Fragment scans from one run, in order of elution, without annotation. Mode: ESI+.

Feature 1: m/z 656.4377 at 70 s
mz:
656.438; 647.925; 133.084; 291.231; 89.062; 221.138; 621.441; 378.246; 177.113; 621.266; 600.248; 457.243; 247.207; 299.191; 165.094; 639.281; 441.302; 291.245; 289.262; 131.072; 100.110; 157.090
int:
10000; 1582; 628; 466; 366; 322; 307; 295; 211; 211; 207; 203; 177; 164; 163; 160; 155; 150; 144; 123; 120; 106

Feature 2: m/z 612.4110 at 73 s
mz:
612.413; 595.161; 539.105; 335.177; 279.113; 223.049; 603.896; 291.228; 247.207; 221.138; 133.086; 271.206; 177.114; 603.913; 177.129; 89.060; 279.131; 215.145; 577.478; 235.134; 355.071; 330.741
int:
10000; 8940; 2866; 1439; 1285; 850; 779; 569; 525; 496; 473; 412; 396; 328; 311; 297; 251; 245; 240; 230; 189; 182

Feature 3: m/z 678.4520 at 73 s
mz:
618.184; 678.454; 618.312; 617.180; 616.169; 559.140; 669.960; 661.442; 133.086; 669.929; 513.162; 661.484; 618.293; 618.233; 291.223; 618.338; 617.151; 572.260
int:
10000; 9048; 1702; 1648; 1647; 1220; 954; 948; 917; 763; 668; 569; 550; 550; 503; 367; 366; 176

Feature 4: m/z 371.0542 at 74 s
mz:
371.049; 195.036; 59.062; 329.009; 116.969; 268.254; 311.009; 118.984; 353.330; 268.945; 106.050
int:
10000; 8091; 3818; 2842; 2725; 1283; 1036; 854; 737; 643; 403

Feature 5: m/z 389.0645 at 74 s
mz:
195.037; 116.968; 371.054; 389.061; 134.978; 152.986; 329.010; 310.996; 114.954
int:
10000; 2817; 2183; 577; 371; 159; 108; 105; 101

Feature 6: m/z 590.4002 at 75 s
mz:
531.245; 590.404; 581.884; 532.396; 407.251; 146.981; 104.107; 407.270; 530.327; 165.104; 291.226; 146.990; 546.375; 133.084; 588.412; 581.909; 104.114; 530.228; 385.282; 489.194; 177.113; 208.155
int:
10000; 3198; 783; 507; 465; 447; 426; 355; 354; 339; 337; 234; 205; 177; 160; 159; 152; 152; 151; 146; 131; 127

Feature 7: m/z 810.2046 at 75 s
mz:
616.176; 810.203; 793.525; 557.152; 557.177; 291.232; 133.084
int:
10000; 7817; 490; 158; 145; 141; 104

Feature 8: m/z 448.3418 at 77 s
mz:
448.342; 390.236; 195.038; 196.041; 59.061; 413.290; 306.177; 85.031; 270.193; 253.099; 203.088; 413.310; 390.259
int:
10000; 3250; 1711; 948; 673; 656; 395; 327; 318; 308; 184; 131; 127

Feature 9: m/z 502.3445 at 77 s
mz:
361.271; 502.338; 485.377; 245.221; 430.755; 203.179; 67.055; 147.112; 119.083; 442.009; 281.239; 269.220; 185.133; 263.233; 360.122; 95.088; 271.246; 117.067; 431.355; 145.112; 59.065; 121.105
int:
10000; 2218; 1399; 526; 388; 373; 367; 340; 326; 314; 313; 306; 305; 303; 284; 255; 246; 242; 233; 225; 215; 206

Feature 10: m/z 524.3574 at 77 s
mz:
524.359; 515.852; 391.233; 491.361; 481.258; 330.312; 184.076; 489.358; 355.093; 88.074
int:
10000; 5898; 3970; 2094; 2072; 1716; 1281; 1044; 445; 443

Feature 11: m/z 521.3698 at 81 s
mz:
184.074; 503.332; 185.077; 104.108; 125.000; 105.112; 519.681; 86.098; 338.276; 444.258; 166.062; 258.109
int:
10000; 4155; 2804; 1919; 719; 543; 435; 423; 355; 286; 244; 227

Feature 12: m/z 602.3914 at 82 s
mz:
544.337; 184.073; 602.392; 526.333; 104.108; 483.240; 479.181; 542.327; 542.604
int:
10000; 1366; 1044; 599; 296; 181; 156; 139; 101

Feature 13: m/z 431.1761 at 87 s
mz:
431.176; 237.083; 195.036; 375.114; 116.967; 223.051; 319.048; 243.016; 279.115; 147.116; 271.208; 335.176; 413.304; 161.034; 134.979; 414.324; 59.062; 319.197; 297.125; 273.174; 215.141; 147.016
int:
10000; 3982; 3013; 1009; 807; 537; 383; 359; 331; 279; 213; 194; 193; 154; 151; 140; 128; 123; 119; 109; 109; 103

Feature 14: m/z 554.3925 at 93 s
mz:
496.339; 184.073; 554.393; 478.324; 519.394; 125.002; 537.416
int:
10000; 3840; 1085; 342; 127; 117; 113

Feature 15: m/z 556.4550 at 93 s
mz:
521.418; 539.426; 503.409; 556.447; 498.343; 391.360; 379.284; 415.281; 485.400; 405.370; 467.385; 375.364; 184.074; 343.266; 223.171; 393.372; 279.233; 497.349; 185.075; 361.281; 457.400; 345.280
int:
10000; 3059; 2644; 1426; 1346; 989; 849; 812; 636; 615; 537; 461; 394; 362; 337; 305; 286; 282; 210; 202; 173; 164

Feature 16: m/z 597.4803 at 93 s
mz:
597.488; 535.290; 59.063; 580.175; 498.353; 195.039; 479.256; 184.070; 403.204; 496.359; 524.113; 537.331; 195.028; 317.181; 537.361; 284.049; 537.250; 498.275; 341.029; 535.325; 185.072; 498.325
int:
10000; 2018; 1683; 1039; 931; 874; 623; 553; 514; 486; 456; 439; 424; 422; 330; 288; 264; 254; 210; 197; 193; 190

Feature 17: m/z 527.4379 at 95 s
mz:
527.437; 59.063; 510.394; 184.074; 327.195; 195.035; 508.339; 478.337; 239.002; 328.206; 217.018; 455.185; 133.087; 467.201; 467.225; 327.220; 104.111; 240.102; 134.088; 333.328
int:
10000; 2783; 374; 370; 288; 265; 249; 241; 227; 211; 190; 157; 145; 119; 119; 100; 94; 85; 85; 67

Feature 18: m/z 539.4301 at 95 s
mz:
521.420; 504.418; 503.406; 539.427; 379.279; 486.425; 522.421; 263.230; 468.382; 485.399; 371.291; 503.422; 391.354; 458.393; 405.374; 104.111; 391.161; 522.447; 467.379; 393.369; 391.342; 343.262
int:
10000; 3506; 2563; 2433; 1224; 1163; 1082; 987; 966; 729; 651; 576; 575; 521; 490; 483; 481; 464; 409; 402; 401; 401

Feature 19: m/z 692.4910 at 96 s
mz:
498.345; 692.492; 497.345; 184.074; 518.323; 675.460; 496.342; 632.268; 480.333; 589.184; 185.074; 572.299; 632.155; 496.361; 305.248; 104.109; 186.084; 634.407; 529.168; 632.230; 133.088; 534.291
int:
10000; 6128; 3694; 1387; 1240; 994; 953; 759; 600; 344; 313; 290; 242; 236; 207; 205; 195; 188; 186; 164; 158; 129

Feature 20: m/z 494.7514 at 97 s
mz:
184.075; 435.166; 459.345; 459.386; 229.009; 104.105; 374.938; 477.289; 476.366; 477.208; 195.034; 185.154; 300.285; 228.991; 477.305; 473.265; 431.345; 416.373; 412.942; 149.092; 477.225; 86.094
int:
10000; 5603; 3385; 1805; 1752; 1718; 1631; 1610; 1608; 1380; 1176; 1146; 1095; 956; 920; 916; 875; 859; 856; 772; 460; 391

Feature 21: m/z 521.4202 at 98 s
mz:
184.074; 521.414; 462.257; 503.330; 185.077; 104.109; 503.410; 461.248; 105.110; 124.999; 467.388; 460.235; 316.290; 313.276; 485.408; 461.130; 195.036; 391.357; 405.390; 460.271; 393.372; 478.328
int:
10000; 7390; 5438; 4113; 2955; 2273; 2222; 1835; 1032; 879; 770; 631; 624; 621; 598; 547; 529; 470; 467; 388; 359; 347

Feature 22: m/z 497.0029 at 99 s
mz:
184.074; 479.333; 104.108; 185.077; 478.329; 125.001; 86.098; 314.278; 105.110; 313.273; 166.063; 258.112; 60.083; 420.258; 419.259
int:
10000; 2766; 2227; 1864; 1512; 841; 552; 438; 427; 350; 242; 213; 154; 131; 120

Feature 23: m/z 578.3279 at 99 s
mz:
578.330; 520.335; 526.303; 518.325; 184.073; 104.109; 518.307; 462.267; 459.227; 459.263; 502.362; 313.278; 86.099; 146.983; 306.091; 478.330; 459.249; 359.212; 164.994; 247.031; 459.271; 403.217
int:
10000; 4370; 1678; 1426; 1260; 1250; 991; 876; 457; 457; 348; 343; 324; 306; 272; 255; 249; 221; 199; 183; 166; 156

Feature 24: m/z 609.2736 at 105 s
mz:
522.355; 609.282; 471.364; 415.216; 184.075; 574.453; 549.259; 478.324; 493.223; 434.159; 493.247; 104.110; 592.459; 549.288; 415.190; 451.177; 548.287; 547.418; 390.356; 496.349; 538.429; 367.200
int:
10000; 9390; 3250; 2394; 2256; 1566; 1473; 1411; 1285; 1172; 1157; 1063; 886; 853; 742; 703; 620; 619; 588; 553; 537; 523

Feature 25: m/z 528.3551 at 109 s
mz:
528.362; 469.292; 104.108; 510.296; 387.283; 339.297; 425.260; 387.307; 86.101; 498.786; 161.022; 339.283; 526.724; 511.403; 478.336; 345.312; 133.089; 511.351; 289.275; 369.278; 313.271; 526.713
int:
10000; 4175; 917; 621; 601; 587; 504; 474; 283; 273; 258; 238; 234; 230; 223; 189; 188; 184; 173; 157; 144; 140

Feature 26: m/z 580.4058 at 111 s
mz:
522.356; 184.074; 580.405; 504.344; 104.108; 520.690
int:
10000; 1224; 1189; 691; 270; 108

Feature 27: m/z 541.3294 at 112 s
mz:
541.328; 523.436; 504.347; 104.107; 505.423; 457.196; 184.073; 281.248; 511.793; 506.422; 317.276; 321.214; 219.172; 339.292; 501.239; 327.202; 162.946; 487.413; 299.260; 488.420; 505.087; 195.037
int:
10000; 1158; 1074; 780; 644; 552; 523; 518; 420; 386; 316; 296; 287; 275; 253; 244; 229; 214; 202; 201; 181; 172

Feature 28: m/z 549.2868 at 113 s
mz:
549.287; 59.063; 184.073; 195.035; 185.075; 435.176; 491.236; 531.368; 488.935; 504.361; 489.274; 229.006; 547.516; 435.157; 408.327; 505.347; 401.182; 355.326; 540.913; 427.025; 520.259; 493.229
int:
10000; 1530; 1018; 330; 305; 186; 163; 145; 143; 141; 139; 130; 115; 95; 88; 79; 70; 66; 65; 65; 64; 62

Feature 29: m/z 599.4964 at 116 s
mz:
319.195; 599.495; 59.063; 337.207; 435.169; 526.280
int:
10000; 8550; 1522; 851; 238; 111

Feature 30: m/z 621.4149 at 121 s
mz:
621.407; 522.353; 184.076; 517.166; 563.426; 465.180; 561.380; 466.192; 561.275; 185.078; 561.170; 259.014; 319.202; 612.875; 517.189; 563.462; 561.289; 466.168; 561.222; 522.332; 427.006; 427.017
int:
10000; 1372; 986; 712; 603; 592; 420; 405; 395; 325; 298; 256; 243; 222; 216; 213; 182; 177; 170; 164; 148; 148

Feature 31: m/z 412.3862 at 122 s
mz:
232.983; 217.016; 218.022; 59.062; 352.044; 293.005; 100.113; 250.996; 352.070; 149.021; 395.385; 395.240; 146.866; 100.123; 292.984; 148.889; 55.059
int:
10000; 7627; 7583; 6655; 5601; 3328; 3267; 1615; 1366; 1244; 1158; 1116; 882; 874; 498; 355; 216

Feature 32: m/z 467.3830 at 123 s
mz:
467.385; 59.063; 450.371; 404.362; 432.346; 273.018; 414.339; 432.380; 195.039; 273.264; 319.261; 409.186; 146.108
int:
10000; 3984; 3015; 2744; 2322; 1321; 723; 554; 496; 441; 317; 180; 107

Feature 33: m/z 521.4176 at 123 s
mz:
465.178; 259.013; 503.408; 213.051; 195.037; 184.076; 401.187; 510.345; 391.367; 401.207; 104.109; 409.120; 510.365; 185.075; 165.052; 474.263; 473.262; 459.171; 279.223; 485.386; 473.287; 467.380
int:
10000; 5688; 5063; 3115; 1987; 1832; 1688; 1617; 1381; 1108; 1073; 770; 768; 604; 571; 553; 552; 544; 424; 419; 414; 411

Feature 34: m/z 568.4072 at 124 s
mz:
510.356; 184.074; 568.409; 492.344; 104.109; 327.288
int:
10000; 1436; 1086; 796; 287; 107

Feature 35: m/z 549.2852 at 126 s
mz:
184.073; 59.062; 531.355; 185.078; 104.109; 490.247; 195.036; 125.001; 433.162; 531.387; 506.288; 408.325; 105.110; 334.281; 366.314; 435.161; 493.266; 490.216; 237.081; 489.212; 335.198; 377.079
int:
10000; 3067; 2403; 2261; 2037; 1659; 1388; 1338; 1306; 1145; 1008; 1004; 852; 700; 546; 544; 506; 451; 439; 432; 418; 395

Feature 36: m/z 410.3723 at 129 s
mz:
410.374; 149.023; 59.063; 393.229; 393.317; 167.034; 279.155; 113.133; 375.249; 369.215; 232.985; 71.087; 179.112; 115.076; 261.147; 100.119; 261.167; 121.028; 97.069; 393.270; 375.332; 129.087
int:
10000; 7153; 5674; 2118; 726; 623; 515; 396; 331; 328; 289; 278; 245; 216; 207; 183; 177; 161; 150; 145; 142; 104

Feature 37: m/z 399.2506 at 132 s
mz:
338.967; 399.256; 256.963; 199.075; 381.316; 299.154; 59.061; 357.005; 382.381; 296.277; 216.945; 57.074; 180.975; 356.982; 150.024; 55.055; 381.340; 189.167
int:
10000; 7627; 5010; 3232; 2883; 2025; 1045; 865; 797; 701; 600; 461; 411; 385; 249; 227; 199; 140

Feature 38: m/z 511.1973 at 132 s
mz:
511.195; 455.134; 184.073; 493.348; 390.970; 104.108; 185.079; 493.370; 105.111; 124.999; 473.146; 450.991; 455.338; 328.287; 408.991
int:
10000; 4902; 825; 307; 287; 221; 192; 140; 94; 94; 80; 73; 61; 56; 51

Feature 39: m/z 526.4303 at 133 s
mz:
184.073; 526.430; 185.077; 186.078; 327.202; 509.401; 133.084; 509.190; 508.370; 508.350; 124.996; 524.745; 221.133; 89.059; 86.097; 453.129; 509.167; 177.110; 60.086; 89.066; 87.102
int:
10000; 7037; 3715; 3083; 2876; 1889; 1036; 912; 668; 494; 480; 457; 264; 235; 234; 224; 213; 210; 193; 183; 176

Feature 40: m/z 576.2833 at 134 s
mz:
576.280; 433.154; 88.077; 377.090; 489.217; 321.037; 520.218; 244.997; 531.270; 520.234; 335.182; 431.790; 489.238; 70.067
int:
10000; 3396; 1514; 466; 231; 216; 190; 171; 121; 106; 72; 64; 55; 54

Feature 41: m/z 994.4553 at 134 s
mz:
489.214; 433.154; 994.451; 506.244; 377.089; 865.296; 977.420; 921.384; 921.349; 321.028; 487.665; 977.500; 335.178; 546.368
int:
10000; 4424; 2668; 2595; 1913; 1251; 1039; 382; 343; 210; 159; 120; 111; 101

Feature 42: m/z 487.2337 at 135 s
mz:
427.009; 281.071; 324.915; 232.983; 427.224; 235.112; 146.870; 445.013; 293.182; 470.378; 217.096; 200.114; 197.014; 59.063; 151.052
int:
10000; 2505; 2233; 1949; 1663; 1547; 975; 754; 612; 582; 527; 506; 502; 206; 110

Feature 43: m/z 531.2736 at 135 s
mz:
531.270; 119.084; 472.286; 471.272; 472.329; 104.113; 195.029; 493.323; 471.162; 133.065; 472.304; 342.295; 119.099
int:
10000; 4448; 3698; 3412; 2561; 2405; 2194; 1744; 1704; 1510; 1138; 969; 857

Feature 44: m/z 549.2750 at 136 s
mz:
489.221; 549.269; 232.983; 377.092; 433.151; 532.271; 293.002; 507.227; 321.033; 59.063; 489.329; 119.084; 250.994; 195.034; 445.340; 532.301; 507.248; 120.088; 378.087; 429.141; 490.221; 195.048
int:
10000; 3218; 2203; 1995; 1289; 889; 752; 749; 572; 415; 389; 338; 330; 322; 318; 275; 198; 172; 171; 156; 139; 131

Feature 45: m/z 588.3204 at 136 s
mz:
588.316; 433.152; 100.113; 377.086; 321.028; 586.456; 468.159; 83.085; 546.351; 244.994; 377.105; 489.238; 195.034; 553.419; 431.776; 571.499; 535.462; 245.008; 437.796
int:
10000; 3384; 1289; 418; 165; 124; 97; 92; 90; 88; 84; 78; 76; 75; 67; 61; 59; 55; 54

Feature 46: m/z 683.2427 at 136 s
mz:
195.036; 683.242; 427.012; 116.968; 489.354; 445.009; 324.907; 232.985; 445.032; 546.340; 134.981; 623.326; 623.346; 342.916; 623.432; 294.992; 114.951; 427.213; 295.001
int:
10000; 9414; 3506; 1082; 663; 398; 374; 366; 355; 303; 293; 259; 194; 168; 162; 111; 111; 107; 100

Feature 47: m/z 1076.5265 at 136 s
mz:
588.317; 819.541; 820.570; 1076.525; 819.574; 433.156; 1016.501; 1016.590; 956.518; 546.346; 820.190; 546.373; 820.483; 588.376; 100.114; 1013.703; 820.533; 433.141; 789.278
int:
10000; 1766; 1714; 1472; 1445; 1362; 1133; 715; 694; 656; 643; 525; 482; 408; 374; 357; 321; 233; 158

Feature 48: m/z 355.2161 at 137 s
mz:
295.195; 313.206; 355.214; 296.197
int:
10000; 1637; 1035; 203

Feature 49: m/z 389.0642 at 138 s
mz:
195.036; 116.969; 371.053; 389.063; 134.979; 152.988; 348.250; 329.008
int:
10000; 3047; 2322; 700; 465; 199; 190; 169

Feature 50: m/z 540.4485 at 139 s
mz:
540.449; 327.202; 523.431; 505.425; 487.410; 133.088; 469.404; 195.038; 459.422; 89.061; 177.110; 279.236; 523.311; 217.023; 309.192; 522.434; 391.332; 184.078; 373.306; 371.305; 480.217; 359.302
int:
10000; 3794; 3745; 3618; 1453; 873; 773; 687; 595; 513; 427; 391; 327; 321; 307; 290; 282; 269; 245; 244; 243; 210

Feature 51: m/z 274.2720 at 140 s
mz:
274.272; 257.239; 257.106; 239.166; 193.198; 201.181; 109.098; 117.970; 116.975; 232.981; 233.009; 97.065; 199.080; 71.098; 71.085; 221.155; 213.953; 195.159; 91.054
int:
10000; 1984; 826; 638; 573; 439; 431; 336; 334; 315; 315; 305; 291; 261; 174; 153; 151; 144; 98

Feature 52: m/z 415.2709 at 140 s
mz:
295.195; 355.217; 313.205; 296.200; 373.226; 294.251; 303.085
int:
10000; 2203; 1626; 298; 270; 214; 135

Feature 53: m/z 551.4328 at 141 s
mz:
295.195; 551.434; 313.208; 491.232; 232.986; 59.064; 234.989; 185.078; 413.328; 184.071; 357.191; 491.193; 489.231; 195.042; 293.009; 341.305; 184.090; 233.988; 478.206
int:
10000; 7876; 1687; 1040; 440; 423; 283; 282; 281; 266; 262; 255; 255; 161; 158; 128; 125; 106; 101

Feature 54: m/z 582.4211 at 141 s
mz:
524.371; 184.074; 582.427; 506.363; 522.696; 547.458; 522.309; 522.199; 404.323
int:
10000; 2988; 1082; 563; 383; 181; 118; 118; 104

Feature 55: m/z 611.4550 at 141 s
mz:
295.195; 551.433; 313.206; 576.465; 355.210; 491.235; 569.456; 594.474; 489.211; 355.229; 524.368; 524.389; 576.500; 551.231; 417.171; 551.300; 279.234; 195.045; 184.077; 490.217; 232.992; 558.477
int:
10000; 8584; 1703; 1016; 869; 844; 729; 661; 653; 636; 531; 524; 456; 446; 431; 371; 370; 353; 311; 280; 274; 249

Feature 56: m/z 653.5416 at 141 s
mz:
653.548; 59.062; 552.436; 552.458; 295.196; 296.199; 593.215; 184.071; 552.413; 459.349; 186.076; 609.386; 551.429; 185.074; 397.263; 593.278; 551.454; 533.204; 355.222; 125.004; 593.472; 593.307
int:
10000; 1121; 860; 722; 567; 548; 304; 266; 231; 229; 212; 176; 168; 146; 142; 130; 126; 124; 101; 100; 87; 87

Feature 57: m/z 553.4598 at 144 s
mz:
553.454; 59.064; 497.353; 497.331; 359.189; 371.056; 184.070; 512.206; 493.214; 236.974; 536.547; 185.080; 400.018; 358.175; 195.034; 512.235; 497.385; 479.306; 449.229; 359.347; 493.175; 495.358
int:
10000; 2720; 1534; 1385; 778; 770; 753; 678; 468; 427; 386; 362; 355; 336; 310; 301; 297; 292; 282; 253; 246; 198

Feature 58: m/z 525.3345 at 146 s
mz:
184.074; 507.364; 185.077; 104.108; 125.000; 342.308; 105.111; 523.694; 86.098; 448.291; 258.110; 166.063; 341.304; 259.115; 60.084
int:
10000; 5713; 3100; 2486; 726; 705; 672; 605; 470; 293; 256; 225; 210; 146; 138

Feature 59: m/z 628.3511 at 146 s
mz:
546.351; 628.353; 487.280; 465.233; 568.330; 104.108; 566.310; 415.243; 146.980; 611.470; 593.481; 525.380; 524.356; 262.075; 341.311; 295.226; 177.109; 443.251; 575.453
int:
10000; 8101; 4785; 3018; 1175; 522; 433; 394; 325; 319; 218; 190; 182; 166; 159; 153; 145; 125; 119

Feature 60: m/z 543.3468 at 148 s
mz:
543.344; 506.362; 104.107; 513.808; 459.215; 341.304; 184.074; 162.946; 506.282; 503.248; 447.218; 447.284; 541.615; 290.940; 86.099; 323.217; 316.960; 124.999; 240.100; 524.356; 286.940; 346.012
int:
10000; 1323; 892; 565; 540; 463; 269; 232; 207; 197; 161; 159; 154; 119; 114; 106; 101; 98; 93; 88; 81; 80

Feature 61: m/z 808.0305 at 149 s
mz:
546.350; 487.280; 808.026; 614.186; 547.353; 104.107; 488.292; 562.334; 544.613
int:
10000; 3259; 1678; 566; 246; 240; 132; 109; 102

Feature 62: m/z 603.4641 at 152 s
mz:
321.211; 603.465; 339.221; 543.238; 546.353
int:
10000; 6484; 1155; 206; 103

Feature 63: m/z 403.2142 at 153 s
mz:
403.211; 343.199; 321.203; 195.031; 321.228; 217.025; 125.099; 149.023; 59.062; 345.206
int:
10000; 1743; 891; 623; 200; 164; 125; 91; 86; 69

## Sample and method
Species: Homo sapiens
Sample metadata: method: QTOF positive mode; material: blood plasma; time: about 3 weeks, before tenth ECT; clinical group: treatment-resistant depression; treatment: electroconvulsive therapy
Study: Metabolomics Workbench ST000775 - GNPS - Michigan Biomarkers for Refractory Depression (Bluebird) metabolomics pilot study
Keywords: Metabolomics Workbench, ST000775, MS analysis
